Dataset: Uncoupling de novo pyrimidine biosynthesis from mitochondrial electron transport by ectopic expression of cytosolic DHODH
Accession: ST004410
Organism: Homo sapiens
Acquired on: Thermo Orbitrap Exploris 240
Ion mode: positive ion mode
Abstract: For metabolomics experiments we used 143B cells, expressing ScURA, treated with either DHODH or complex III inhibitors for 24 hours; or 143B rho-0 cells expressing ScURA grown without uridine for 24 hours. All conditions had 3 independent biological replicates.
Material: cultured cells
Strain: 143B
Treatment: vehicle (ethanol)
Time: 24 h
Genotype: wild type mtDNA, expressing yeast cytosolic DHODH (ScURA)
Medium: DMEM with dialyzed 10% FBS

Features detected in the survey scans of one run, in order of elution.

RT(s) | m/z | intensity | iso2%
560 | 680.926 | 7.6e4 | -
561 | 621.570 | 4.2e5 | -
561 | 827.923 | 4.0e5 | -
561 | 621.068 | 2.4e5 | -
561 | 212.100 | 1.7e5 | -
561 | 551.967 | 1.4e5 | -
561 | 144.048 | 1.0e5 | -
561 | 660.057 | 9.1e4 | -
562 | 709.649 | 4.0e5 | -
562 | 830.924 | 1.1e5 | -
563 | 212.090 | 1.4e5 | -
563 | 205.155 | 9.6e4 | -
563 | 319.114 | 8.4e4 | -
563 | 157.097 | 6.9e4 | -
564 | 744.083 | 3.2e5 | -
564 | 364.065 | 1.7e5 | -
565 | 710.651 | 1.9e5 | -
565 | 790.016 | 1.6e5 | -
565 | 333.058 | 1.0e5 | -
565 | 266.109 | 8.6e4 | -
565 | 768.033 | 3.0e5 | -
565 | 364.100 | 1.1e5 | -
565 | 823.262 | 7.6e4 | -
566 | 621.319 | 5.9e5 | -
566 | 127.039 | 4.8e5 | -
566 | 306.095 | 4.4e5 | -
566 | 98.984 | 2.4e5 | -
566 | 857.872 | 1.1e5 | -
567 | 243.026 | 8.6e5 | -
567 | 261.037 | 8.3e5 | -
567 | 521.067 | 6.6e5 | -
567 | 278.064 | 5.9e5 | -
567 | 207.005 | 4.4e5 | -
567 | 543.049 | 4.2e5 | -
567 | 206.152 | 1.7e5 | -
567 | 375.115 | 1.6e5 | -
567 | 565.031 | 1.3e5 | -
567 | 298.993 | 9.9e4 | -
568 | 402.978 | 2.9e5 | -
568 | 437.001 | 1.6e5 | -
568 | 458.983 | 1.4e5 | -
568 | 494.107 | 8.8e4 | -
569 | 442.147 | 2.2e5 | -
569 | 299.085 | 7.8e4 | -
570 | 350.156 | 8.2e5 | -
570 | 408.161 | 1.2e5 | -
570 | 621.946 | 9.0e4 | -
570 | 828.924 | 7.5e4 | -
571 | 327.080 | 3.4e5 | -
573 | 382.030 | 1.4e5 | -
573 | 298.097 | 1.3e5 | -
573 | 404.013 | 1.1e5 | -
574 | 404.026 | 6.7e5 | -
574 | 284.053 | 2.2e5 | -
574 | 263.087 | 9.5e4 | -
575 | 426.008 | 2.1e5 | -
575 | 380.858 | 8.3e4 | -
575 | 755.048 | 7.1e4 | -
576 | 330.073 | 9.2e4 | -
577 | 240.925 | 1.1e5 | -
577 | 779.156 | 7.6e4 | -
578 | 382.866 | 6.9e4 | -
579 | 340.081 | 1.1e5 | -
579 | 275.935 | 7.5e4 | -
580 | 613.160 | 6.8e5 | -
580 | 659.748 | 2.7e5 | -
580 | 691.061 | 1.0e5 | -
580 | 709.889 | 6.7e4 | -
581 | 669.079 | 5.9e5 | 45
581 | 744.499 | 1.5e5 | -
581 | 307.083 | 1.1e5 | -
581 | 236.957 | 9.6e4 | -
581 | 710.976 | 7.9e4 | -
581 | 213.094 | 7.1e4 | -
581 | 746.099 | 2.7e5 | -
581 | 635.142 | 1.3e5 | -
582 | 857.270 | 2.3e5 | -
582 | 203.007 | 8.2e4 | -
583 | 234.077 | 3.5e5 | -
583 | 766.699 | 9.7e4 | -
583 | 711.057 | 7.1e4 | -
584 | 277.103 | 3.8e5 | -
584 | 467.997 | 2.0e5 | -
584 | 857.170 | 1.6e5 | -
584 | 365.105 | 8.5e4 | -
585 | 780.066 | 1.5e5 | -
585 | 842.035 | 1.3e5 | -
585 | 218.984 | 1.1e5 | -
585 | 146.165 | 1.1e5 | -
585 | 819.148 | 1.1e5 | -
585 | 259.092 | 1.1e5 | -
585 | 212.089 | 8.2e4 | -
585 | 212.090 | 7.7e4 | -
585 | 299.085 | 7.4e4 | -
586 | 715.144 | 2.9e5 | -
586 | 355.019 | 7.5e4 | -
586 | 318.912 | 6.7e4 | -
587 | 142.948 | 3.8e5 | -
587 | 262.907 | 2.8e5 | -
587 | 590.090 | 1.4e5 | -
587 | 164.930 | 1.4e5 | -
587 | 660.057 | 1.3e5 | -
587 | 134.118 | 8.2e4 | -
587 | 352.935 | 6.8e4 | -
588 | 659.980 | 2.0e5 | -
588 | 780.157 | 1.1e5 | -
589 | 220.935 | 2.0e5 | -
589 | 659.594 | 1.5e5 | -
589 | 240.144 | 1.1e5 | -
590 | 659.671 | 2.2e5 | -
590 | 285.069 | 9.6e4 | -
590 | 777.495 | 7.4e4 | -
591 | 263.087 | 4.1e5 | -
591 | 744.680 | 2.0e5 | -
591 | 612.695 | 8.8e4 | -
591 | 139.988 | 8.6e4 | -
591 | 710.890 | 7.8e4 | -
592 | 714.894 | 1.1e6 | -
592 | 271.054 | 2.7e5 | -
592 | 744.772 | 2.2e5 | -
592 | 245.077 | 1.4e5 | -
592 | 819.048 | 1.2e5 | -
592 | 103.087 | 1.0e5 | -
592 | 744.407 | 6.8e4 | -
593 | 249.072 | 8.8e5 | -
593 | 203.150 | 2.7e5 | -
594 | 528.940 | 3.0e5 | -
594 | 744.589 | 1.9e5 | -
594 | 236.998 | 1.1e5 | -
595 | 779.428 | 7.7e5 | -
595 | 779.793 | 5.5e5 | -
595 | 659.825 | 2.4e5 | -
595 | 387.957 | 1.7e5 | -
595 | 819.348 | 7.5e4 | -
595 | 604.922 | 7.3e4 | -
596 | 857.471 | 3.1e5 | -
596 | 857.671 | 2.5e5 | -
596 | 215.016 | 2.5e5 | -
596 | 714.309 | 1.6e5 | -
596 | 563.949 | 1.2e5 | -
596 | 745.045 | 1.0e5 | -
596 | 857.070 | 1.0e5 | -
596 | 682.923 | 8.2e4 | -
596 | 311.963 | 8.0e4 | -
596 | 779.155 | 7.4e4 | -
596 | 97.028 | 1.2e5 | -
596 | 818.947 | 9.9e4 | -
596 | 777.264 | 9.5e4 | -
596 | 333.003 | 9.4e4 | -
596 | 732.923 | 8.7e4 | -
596 | 745.136 | 7.9e4 | -
596 | 265.980 | 7.5e4 | -
596 | 713.475 | 7.3e4 | -
596 | 389.953 | 7.1e4 | -
596 | 307.007 | 6.9e4 | -
597 | 714.476 | 8.6e5 | -
597 | 714.977 | 6.9e5 | -
597 | 779.337 | 3.9e5 | -
597 | 331.007 | 2.6e5 | -
597 | 779.246 | 2.5e5 | -
597 | 857.370 | 2.4e5 | -
597 | 290.978 | 2.1e5 | -
597 | 523.972 | 1.7e5 | -
597 | 744.863 | 1.6e5 | -
597 | 857.771 | 1.6e5 | -
597 | 530.034 | 1.5e5 | -
597 | 660.940 | 1.5e5 | -
597 | 547.972 | 1.3e5 | -
597 | 294.058 | 1.3e5 | -
597 | 778.028 | 7.9e4 | -
597 | 819.248 | 7.3e4 | -
597 | 79.414 | 7.0e4 | -
598 | 289.981 | 1.0e6 | 36
598 | 779.519 | 7.9e5 | -
598 | 779.610 | 7.8e5 | -
598 | 779.702 | 7.7e5 | -
598 | 277.032 | 4.8e5 | -
598 | 715.061 | 4.7e5 | -
598 | 714.393 | 4.6e5 | -
598 | 506.946 | 2.4e5 | -
598 | 744.954 | 2.0e5 | -
598 | 322.090 | 1.7e5 | -
598 | 387.948 | 1.3e5 | -
598 | 474.992 | 1.1e5 | -
598 | 364.203 | 1.1e5 | -
598 | 557.922 | 9.5e4 | -
598 | 709.971 | 8.5e4 | -
598 | 79.405 | 7.9e4 | -
598 | 210.061 | 7.7e4 | -
598 | 307.991 | 7.6e4 | -
598 | 363.948 | 7.5e4 | -
598 | 346.921 | 6.7e4 | -
599 | 299.014 | 6.1e5 | -
599 | 524.956 | 1.4e5 | -
599 | 213.095 | 1.1e5 | -
599 | 782.984 | 8.5e4 | -
599 | 256.030 | 7.7e4 | -
600 | 779.884 | 4.4e5 | -
600 | 142.939 | 2.2e5 | -
600 | 857.571 | 2.2e5 | -
